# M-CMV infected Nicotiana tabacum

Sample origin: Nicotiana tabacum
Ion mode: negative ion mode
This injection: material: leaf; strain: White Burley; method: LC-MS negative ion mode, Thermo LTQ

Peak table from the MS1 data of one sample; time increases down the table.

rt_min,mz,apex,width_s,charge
5.07,247.2,1.9e3,2,-
5.07,282.4,1.1e3,10,-
5.07,681.7,5.5e2,2,-
5.08,697.1,2.9e3,2,-
5.08,396.2,2.4e3,3,-
5.08,482.3,2.1e3,4,-
5.08,181.1,1.8e3,67,-
5.08,481.4,1.3e3,3,-
5.08,594.1,1.2e3,3,-
5.08,340.4,1.1e3,9,-
5.08,245.1,9.8e2,19,-
5.08,519.4,7.9e2,7,-
5.08,930.8,6.6e2,2,-
5.08,547.4,6.3e2,11,-
5.08,568.6,5.9e2,7,-
5.09,437.4,3.5e3,2,-
5.09,335.3,3.3e3,2,-
5.09,588.8,1.3e3,3,-
5.09,581.3,1.2e3,4,-
5.09,459.1,1.0e3,3,-
5.09,672.5,1.0e3,10,-
5.09,797.5,8.2e2,7,-
5.09,559.5,6.2e2,3,-
5.10,328.5,1.1e3,17,-
5.10,513.3,1.1e3,9,-
5.10,418.4,1.0e3,7,-
5.10,426.3,1.0e3,2,-
5.10,463.4,8.7e2,12,-
5.10,408.4,8.7e2,6,-
5.10,469.4,8.4e2,7,-
5.10,509.2,7.7e2,3,-
5.10,541.2,6.8e2,5,-
5.10,694.7,6.0e2,4,-
5.10,252.2,5.2e2,11,-
5.11,791.5,3.6e3,4,1
5.11,579.2,3.3e3,2,1
5.11,545.4,2.1e3,2,1
5.11,349.3,2.0e3,2,-
5.11,195.2,1.5e3,2,-
5.11,274.3,9.6e2,2,-
